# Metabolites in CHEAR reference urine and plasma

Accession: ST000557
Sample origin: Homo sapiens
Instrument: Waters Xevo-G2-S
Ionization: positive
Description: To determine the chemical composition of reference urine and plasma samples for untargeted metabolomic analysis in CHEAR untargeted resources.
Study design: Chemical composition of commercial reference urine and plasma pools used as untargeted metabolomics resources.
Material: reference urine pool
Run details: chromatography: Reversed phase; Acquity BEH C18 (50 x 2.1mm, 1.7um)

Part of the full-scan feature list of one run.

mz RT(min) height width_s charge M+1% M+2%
756.159 1.60 4.4e3 19 - - -
880.223 1.60 3.3e3 24 1 40 -
503.097 1.60 2.5e3 10 - - -
291.031 1.60 2.4e3 9 - - -
879.679 1.60 2.0e3 7 - - -
639.643 1.60 1.6e3 8 - - -
252.068 1.62 3.0e5 38 1 15 6
755.146 1.62 7.0e3 26 - - -
754.647 1.62 3.4e3 17 - - -
754.183 1.64 5.1e4 28 1 50 -
274.049 1.64 2.8e4 59 - - -
1005.251 1.64 9.2e3 20 1 84 -
290.023 1.65 1.8e4 34 - - -
1005.241 1.65 1.2e4 21 1 64 -
1005.195 1.67 3.4e3 10 - - -
757.188 1.67 2.4e3 16 - - -
879.695 1.67 2.4e3 23 - - -
1006.729 1.67 1.8e3 8 - - -
154.065 1.69 6.9e3 34 - - -
755.235 1.69 4.0e3 13 - - -
1006.748 1.69 2.1e3 13 - - -
312.006 1.69 2.1e3 16 - - -
115.055 1.69 2.0e3 25 - - -
1006.303 1.69 1.9e3 26 - - -
503.122 1.70 8.5e3 34 - - -
880.712 1.70 2.7e3 19 2 79 -
628.653 1.72 4.1e3 20 - - -
296.026 1.72 2.0e3 13 - - -
237.044 1.74 7.5e4 37 - - -
239.047 1.74 3.3e3 11 - - -
255.067 1.74 2.1e3 27 - - -
755.682 1.75 6.0e3 21 1 23 -
879.722 1.75 3.2e3 20 - - -
1005.294 1.75 2.5e3 14 - - -
1005.750 1.77 2.9e3 26 - - -
291.024 1.77 2.1e3 9 - - -
239.032 1.77 1.8e3 9 - - -
756.185 1.79 9.2e3 20 - - -
755.664 1.79 3.0e3 10 - - -
880.193 1.79 2.5e3 19 - - -
1005.213 1.80 4.3e3 19 1 82 69
629.153 1.80 2.3e3 10 - - -
757.206 1.80 1.6e3 26 - - -
754.661 1.84 7.4e3 6 - - -
155.070 1.84 1.7e3 9 - - -
276.045 1.84 1.6e3 36 - - -
501.109 1.86 5.7e3 6 - - -
236.038 1.86 2.2e3 20 - - -
501.110 1.87 4.9e3 79 - - -
754.732 1.87 2.2e3 9 - - -
753.177 1.87 1.7e3 11 - - -
275.052 1.89 3.7e3 30 - - -
291.030 1.89 1.7e3 7 - - -
1005.761 1.93 1.9e3 6 - - -
501.088 1.93 1.9e3 12 - - -
776.164 1.96 4.1e3 31 1 40 20
259.025 1.96 3.2e3 20 - - -
1006.278 1.96 1.9e3 9 - - -
598.070 1.96 1.7e3 29 - - -
251.059 1.98 6.1e3 56 - - -
503.111 1.98 2.8e3 16 - - -
639.629 2.00 1.7e3 10 - - -
754.651 2.01 1.9e3 6 - - -
312.006 2.01 1.6e3 11 - - -
296.032 2.03 3.1e3 20 - - -
236.073 2.05 6.0e3 14 - - -
776.141 2.05 2.1e3 11 - - -
271.042 2.05 1.9e3 25 - - -
765.181 2.05 1.9e3 10 - - -
582.096 2.11 2.3e3 9 1 36 -
275.054 2.13 2.7e3 24 - - -
582.109 2.13 1.9e3 11 1 45 -
239.041 2.15 1.9e3 6 - - -
259.028 2.16 3.0e3 9 1 21 -
312.002 2.16 1.5e3 9 - - -
279.092 2.18 2.2e3 17 - - -
271.035 2.18 1.6e3 9 2 39 -
525.107 2.20 2.2e3 13 1 23 -
172.133 2.22 1.9e3 7 - - -
167.012 2.25 1.8e3 19 - - -
202.047 2.36 4.7e3 9 - - -
313.083 2.36 2.3e3 5 - - -
123.044 2.39 9.9e3 9 1 6 -
180.066 2.39 9.9e3 8 1 10 -
279.091 2.39 2.9e3 7 - - -
105.034 2.39 2.6e3 8 - - -
167.015 2.47 1.8e3 13 - - -
102.033 2.51 1.8e3 8 - - -
333.115 2.55 2.2e3 6 - - -
248.091 2.56 5.6e3 9 1 12 -
247.110 2.56 1.9e3 10 - - -
551.239 2.56 1.8e3 9 - - -
265.117 2.58 9.5e4 9 1 15 -
287.098 2.58 4.3e4 9 1 13 -
551.207 2.58 1.3e4 8 - - -
130.050 2.58 8.0e3 8 - - -
310.174 2.58 3.4e3 10 - - -
303.070 2.58 2.7e3 5 - - -
247.105 2.58 2.5e3 6 - - -
254.057 2.60 2.1e3 13 - - -
501.114 2.63 3.4e3 7 - - -
279.088 2.63 2.8e3 13 - - -
251.061 2.66 2.2e3 7 - - -
167.011 2.66 1.9e3 12 - - -
243.133 2.73 2.4e3 8 - - -
259.025 2.73 1.7e3 16 - - -
275.046 2.73 1.6e3 7 - - -
200.118 2.75 5.6e3 30 - - -
279.093 2.77 3.4e3 23 - - -
158.961 2.78 1.6e3 7 - - -
280.059 2.78 1.5e3 10 - - -
254.063 2.80 3.0e3 18 - - -
251.056 2.80 2.0e3 16 - - -
349.183 2.80 1.9e3 7 - - -
254.067 2.82 3.2e3 10 - - -
102.034 2.82 2.9e3 4 - - -
259.026 2.86 1.8e3 13 - - -
304.123 2.91 1.6e3 6 - - -
200.118 2.97 2.6e3 10 - - -
254.067 3.01 3.0e3 11 1 11 -
229.139 3.06 1.6e3 19 - - -
393.206 3.09 9.2e3 4 1 14 -
416.281 3.09 2.1e3 6 - - -
388.245 3.11 3.6e3 5 - - -
407.185 3.13 3.3e3 6 - - -
102.033 3.13 2.5e3 7 - - -
290.136 3.15 4.3e4 6 1 17 -
221.019 3.22 7.6e3 49 - - -
137.987 3.25 2.2e3 43 - - -
501.110 3.27 2.6e3 18 - - -
253.073 3.30 5.0e3 5 - - -
437.232 3.33 8.5e3 4 1 18 -
274.049 3.35 1.1e4 41 - - -
389.123 3.35 2.1e3 3 - - -
229.142 3.37 1.8e3 14 - - -
451.213 3.38 2.8e3 6 - - -
160.087 3.42 5.4e3 96 - - -
104.104 3.42 1.7e3 9 - - -
102.034 3.44 1.7e3 24 - - -
158.961 3.47 2.0e3 34 - - -
396.152 3.47 1.7e3 5 - - -
253.070 3.49 4.6e3 37 - - -
229.137 3.52 1.6e3 7 - - -
476.301 3.56 3.8e3 5 - - -
481.267 3.56 3.5e3 6 - - -
403.139 3.59 2.8e5 5 1 23 8
202.075 3.59 1.1e5 5 2 23 -
805.271 3.59 9.2e3 5 - - -
194.565 3.59 6.0e3 4 - - -
827.256 3.59 2.9e3 4 1 25 -
382.101 3.59 2.8e3 7 - - -
807.266 3.59 1.9e3 5 - - -
154.065 3.59 1.5e3 12 - - -
487.087 3.61 1.7e3 6 - - -
495.235 3.61 1.6e3 3 - - -
264.193 3.64 5.4e3 5 - - -
425.120 3.66 1.1e4 10 1 19 -
447.105 3.66 2.3e3 7 - - -
402.152 3.68 1.7e3 10 - - -
402.158 3.69 2.6e3 9 - - -
268.189 3.69 2.3e3 4 - - -
366.104 3.69 1.6e3 6 - - -
365.123 3.71 1.1e4 5 - - -
102.035 3.75 3.1e3 5 - - -
520.330 3.75 2.3e3 7 - - -
380.160 3.77 4.6e3 3 - - -
525.294 3.78 2.2e3 4 - - -
474.175 3.80 2.3e4 4 1 17 -
237.591 3.80 1.0e4 3 - - -
496.152 3.80 2.5e3 4 - - -
167.013 3.83 4.8e3 70 - - -
118.087 3.83 3.1e3 96 - - -
158.964 3.85 1.7e3 11 - - -
304.211 3.85 1.5e3 5 - - -
221.019 3.87 7.1e3 22 - - -
424.114 3.87 2.5e3 6 - - -
229.140 3.87 2.3e3 18 - - -
160.087 3.90 4.8e3 22 - - -
275.057 3.92 1.5e3 14 - - -
182.987 3.94 1.7e3 12 - - -
564.354 3.95 3.4e3 4 - - -
569.302 3.95 3.1e3 3 - - -
137.988 3.95 2.8e3 44 - - -
569.321 3.95 1.7e3 6 - - -
125.987 3.97 3.4e3 61 - - -
158.961 3.97 1.7e3 7 - - -
304.152 3.99 4.1e4 9 - - -
422.206 4.02 5.8e4 4 - - -
408.191 4.04 1.9e4 5 - - -
499.140 4.04 1.0e4 7 - - -
144.080 4.04 3.3e3 6 - - -
140.049 4.04 3.3e3 7 - - -
128.062 4.04 2.5e3 7 - - -
275.053 4.04 2.1e3 6 - - -
524.124 4.04 1.9e3 4 - - -
502.128 4.04 1.6e3 4 - - -
525.134 4.04 1.6e3 5 - - -
291.031 4.04 1.5e3 10 - - -
251.084 4.06 1.3e6 6 1 15 6
236.061 4.06 1.5e5 6 1 15 6
250.076 4.06 2.8e4 5 - - -
273.065 4.06 2.6e4 5 - - -
157.076 4.06 1.5e4 6 1 10 -
523.138 4.06 1.2e4 4 - - -
171.092 4.06 1.2e4 6 - - -
380.159 4.06 1.1e4 4 - - -
289.040 4.06 8.1e3 5 1 18 -
154.065 4.06 7.7e3 6 - - -
172.100 4.06 4.8e3 6 - - -
585.110 4.06 4.5e3 5 1 24 -
115.055 4.06 4.0e3 6 - - -
130.065 4.06 3.6e3 7 - - -
168.080 4.06 3.2e3 6 - - -
170.096 4.06 3.2e3 9 - - -
171.105 4.06 2.2e3 7 - - -
143.072 4.06 2.1e3 5 - - -
155.075 4.06 1.6e3 7 - - -
275.060 4.06 1.6e3 19 - - -
274.039 4.08 3.8e3 7 - - -
376.060 4.08 3.3e3 9 - - -
500.115 4.08 1.9e3 6 - - -
156.081 4.08 1.6e3 7 - - -
296.037 4.13 1.6e3 5 - - -
359.069 4.16 5.1e4 13 1 18 9
381.055 4.16 5.1e3 14 - - -
739.124 4.16 1.8e3 9 - - -
783.068 4.16 1.6e3 6 - - -
479.070 4.16 1.6e3 11 - - -
403.034 4.18 4.7e3 19 1 15 -
361.084 4.18 1.7e3 13 - - -
339.098 4.19 1.7e4 7 1 15 -
462.174 4.19 7.2e3 5 1 26 -
359.151 4.19 7.1e3 3 - - -
471.127 4.21 2.4e3 6 - - -
269.025 4.23 2.0e3 4 - - -
403.044 4.24 1.9e3 10 - - -
438.195 4.28 5.6e3 9 1 20 -
218.604 4.30 1.3e4 7 - - -
237.101 4.30 7.2e3 5 - - -
237.044 4.30 4.8e3 17 - - -
322.121 4.30 1.7e3 3 - - -
436.196 4.33 7.8e4 8 1 24 -
271.163 4.35 6.2e3 7 - - -
137.993 4.35 1.6e3 10 - - -
421.223 4.37 1.9e4 4 1 17 -
293.145 4.37 3.5e3 5 - - -
392.196 4.38 5.7e4 4 1 27 -
353.115 4.38 1.6e3 5 - - -
421.148 4.40 3.3e3 4 1 19 -
444.219 4.40 1.7e3 4 - - -
421.140 4.42 3.8e3 11 1 17 -
416.186 4.42 3.7e3 8 - - -
365.113 4.44 1.2e4 5 - - -
421.132 4.44 1.7e3 6 - - -
274.049 4.45 9.6e3 109 - - -
154.122 4.45 3.3e3 5 - - -
182.984 4.49 1.9e3 19 - - -
421.222 4.50 2.6e4 4 1 21 -
253.066 4.50 3.6e3 13 - - -
395.133 4.50 1.6e3 6 - - -
423.166 4.52 3.2e3 5 - - -
386.156 4.54 3.0e3 4 - - -
501.115 4.54 1.7e3 28 - - -
435.125 4.55 4.8e3 5 - - -
360.076 4.55 1.7e3 7 - - -
749.507 4.57 1.2e4 4 1 42 11
253.070 4.57 5.0e3 14 - - -
375.263 4.57 4.1e3 6 - - -
296.032 4.59 3.5e3 16 - - -
336.132 4.59 2.9e3 6 - - -
280.102 4.60 1.9e3 9 - - -
295.109 4.62 3.2e5 4 1 16 6
286.199 4.62 4.9e4 4 1 6 -
237.043 4.62 5.2e3 23 - - -
294.101 4.62 4.6e3 6 - - -
589.211 4.62 4.4e3 4 - - -
236.064 4.62 3.0e3 8 1 20 -
379.063 4.62 1.7e3 6 - - -
102.034 4.68 3.8e3 9 - - -
353.113 4.69 2.4e4 3 - - -
309.089 4.71 6.3e5 5 1 16 6
617.165 4.71 3.1e4 3 1 27 -
294.065 4.71 2.6e4 4 1 14 -
331.070 4.71 2.5e4 5 - - -
308.080 4.71 1.4e4 5 - - -
157.089 4.71 8.2e3 5 - - -
156.081 4.71 6.2e3 4 - - -
128.062 4.71 4.8e3 5 - - -
115.055 4.71 4.1e3 5 - - -
615.152 4.71 3.8e3 4 - - -
154.064 4.71 3.2e3 6 - - -
290.031 4.71 2.4e3 18 - - -
168.080 4.71 2.2e3 7 - - -
661.190 4.71 1.9e3 4 - - -
677.106 4.71 1.7e3 5 - - -
963.190 4.71 1.6e3 5 - - -
463.155 4.73 2.6e3 5 - - -
558.136 4.73 2.4e3 6 - - -
458.197 4.73 1.9e3 7 - - -
683.108 4.73 1.7e3 5 - - -
394.173 4.78 1.7e3 4 - - -
422.171 4.81 6.4e3 4 - - -
330.225 4.83 7.4e3 4 - - -
462.164 4.85 9.4e4 5 1 26 7
484.146 4.85 2.7e4 5 1 22 -
507.223 4.85 2.3e4 4 - - -
484.124 4.85 7.1e3 7 - - -
506.124 4.85 4.6e3 6 - - -
923.333 4.85 3.9e3 3 - - -
348.096 4.85 2.3e3 4 - - -
350.146 4.85 1.7e3 7 - - -
415.128 4.86 4.1e4 6 1 20 6
359.064 4.88 1.8e3 6 - - -
310.085 4.88 1.7e3 6 - - -
362.111 4.90 1.7e3 3 - - -
310.198 4.91 3.2e4 5 1 19 -
154.065 4.91 3.6e3 17 - - -
389.124 4.93 1.4e5 4 - - -
195.067 4.93 3.0e4 5 - - -
347.115 4.93 1.5e4 5 - - -
504.142 4.93 5.3e3 5 - - -
211.122 4.93 3.8e3 5 - - -
391.138 4.93 3.1e3 6 - - -
155.071 4.93 2.3e3 7 - - -
171.103 4.93 2.2e3 4 - - -
300.215 4.95 2.5e4 5 - - -
501.108 4.95 2.9e3 23 - - -
504.157 4.95 2.9e3 4 - - -
622.174 4.95 2.3e3 4 - - -
464.185 4.95 2.1e3 5 - - -
234.058 4.95 1.7e3 12 - - -
279.091 4.96 7.5e3 84 - - -
359.070 4.96 2.2e3 14 - - -
275.055 4.96 2.2e3 7 - - -
167.086 4.99 1.4e4 3 - - -
387.093 4.99 1.7e3 3 - - -
323.103 5.00 7.1e4 6 1 17 -
348.134 5.00 5.9e4 6 - - -
370.116 5.00 2.0e4 3 - - -
309.124 5.00 1.9e4 3 - - -
393.192 5.00 1.8e4 3 - - -
502.116 5.00 1.6e3 9 - - -
343.108 5.04 1.5e5 3 - - -
364.165 5.04 6.0e4 4 1 24 -
422.169 5.04 8.1e3 4 - - -
406.135 5.04 3.1e3 6 - - -
168.080 5.04 3.0e3 4 - - -
170.093 5.04 1.5e3 10 - - -
406.139 5.05 4.0e3 6 - - -
254.067 5.05 2.1e3 14 - - -
337.121 5.05 1.6e3 4 - - -
310.198 5.07 3.1e4 5 1 19 -
495.069 5.07 2.1e3 7 - - -
415.125 5.09 9.3e3 5 - - -
383.123 5.10 3.4e4 3 - - -
415.137 5.10 3.1e3 6 - - -
456.067 5.10 2.5e3 8 - - -
385.121 5.10 2.4e3 3 - - -
182.985 5.10 2.3e3 27 - - -
194.117 5.10 1.7e3 71 - - -
501.114 5.12 3.1e3 9 - - -
359.120 5.14 3.8e4 4 - - -
495.091 5.14 3.3e3 7 - - -
278.188 5.16 3.0e4 3 - - -
296.029 5.16 4.4e3 18 - - -
307.109 5.17 1.3e4 5 - - -
158.962 5.17 2.1e3 66 - - -
357.124 5.19 2.2e4 5 - - -
402.082 5.19 2.0e4 8 1 20 -
182.988 5.19 2.3e3 5 - - -
429.111 5.21 2.5e3 4 - - -
265.099 5.22 4.4e4 4 1 15 -
302.230 5.22 2.3e4 4 - - -
453.166 5.22 6.5e3 8 - - -
211.123 5.22 3.3e3 12 - - -
337.118 5.24 1.3e5 4 1 19 5
359.099 5.24 1.1e4 5 - - -
168.083 5.26 1.6e3 7 - - -
378.180 5.27 3.7e4 4 - - -
413.146 5.27 2.3e3 8 - - -
211.117 5.27 1.8e3 4 - - -
502.169 5.30 2.3e4 4 - - -
524.150 5.30 8.8e3 4 - - -
443.168 5.30 5.6e3 6 - - -
122.547 5.30 2.0e3 9 - - -
386.090 5.31 5.1e3 5 - - -
296.029 5.31 5.0e3 28 - - -
279.094 5.31 4.7e3 8 - - -
229.144 5.31 1.6e3 22 - - -
321.124 5.33 2.8e3 4 - - -
259.025 5.33 1.6e3 6 - - -
371.135 5.35 3.0e3 6 1 30 -
296.044 5.35 1.7e3 7 - - -
252.067 5.36 3.3e4 103 1 15 6
363.096 5.36 5.3e3 5 - - -
314.232 5.38 1.3e4 4 - - -
246.240 5.38 6.4e3 4 - - -
383.143 5.38 6.2e3 6 - - -
237.044 5.38 5.8e3 52 - - -
975.285 5.41 1.8e3 4 - - -
